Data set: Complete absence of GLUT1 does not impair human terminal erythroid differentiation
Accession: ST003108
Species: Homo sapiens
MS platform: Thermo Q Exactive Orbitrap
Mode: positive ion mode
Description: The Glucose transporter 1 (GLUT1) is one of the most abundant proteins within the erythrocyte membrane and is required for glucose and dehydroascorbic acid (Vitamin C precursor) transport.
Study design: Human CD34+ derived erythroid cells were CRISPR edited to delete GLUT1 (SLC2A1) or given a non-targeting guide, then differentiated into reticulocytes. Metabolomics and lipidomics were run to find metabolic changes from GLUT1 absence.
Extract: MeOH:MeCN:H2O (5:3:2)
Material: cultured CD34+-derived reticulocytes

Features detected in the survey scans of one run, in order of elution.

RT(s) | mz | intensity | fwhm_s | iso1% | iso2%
227 | 343.924 | 7.1e4 | 2 | - | -
227 | 175.954 | 6.8e4 | 8 | - | -
227 | 137.998 | 6.6e4 | 3 | - | -
227 | 102.533 | 6.5e4 | 2 | - | -
227 | 312.943 | 6.4e4 | 4 | - | -
227 | 290.887 | 6.3e4 | 3 | - | -
227 | 70.496 | 6.0e4 | 4 | - | -
227 | 107.026 | 6.0e4 | 5 | - | -
227 | 407.249 | 5.6e4 | 3 | - | -
227 | 92.004 | 1.3e5 | 4 | - | -
227 | 70.494 | 5.1e4 | 2 | - | -
228 | 82.023 | 2.1e5 | 5 | - | -
228 | 133.993 | 9.1e4 | 5 | - | -
228 | 119.957 | 1.7e5 | 21 | - | -
228 | 179.985 | 1.4e5 | 14 | - | -
228 | 120.969 | 1.2e5 | 6 | - | -
228 | 518.321 | 1.1e5 | 2 | - | -
228 | 267.646 | 1.1e5 | 2 | - | -
228 | 171.984 | 7.7e4 | 3 | - | -
228 | 121.957 | 6.7e4 | 2 | - | -
228 | 271.916 | 1.8e5 | 6 | - | -
228 | 406.747 | 1.6e5 | 6 | - | -
228 | 298.144 | 1.3e5 | 3 | - | -
228 | 322.883 | 1.2e5 | 7 | - | -
228 | 135.927 | 1.0e5 | 8 | - | -
228 | 317.660 | 1.0e5 | 3 | - | -
228 | 316.659 | 6.8e4 | 2 | - | -
229 | 166.486 | 1.7e5 | 4 | - | -
229 | 366.797 | 5.7e4 | 4 | - | -
229 | 186.988 | 4.7e4 | 4 | - | -
229 | 130.533 | 2.1e5 | 4 | - | -
229 | 199.001 | 7.7e4 | 7 | - | -
229 | 129.524 | 7.7e4 | 4 | - | -
229 | 281.856 | 7.0e4 | 12 | - | -
229 | 196.993 | 6.6e4 | 11 | - | -
229 | 117.028 | 1.8e5 | 4 | - | -
229 | 94.547 | 1.7e5 | 2 | - | -
229 | 69.496 | 1.5e5 | 4 | - | -
229 | 171.959 | 8.7e4 | 9 | - | -
229 | 341.923 | 7.6e4 | 9 | - | -
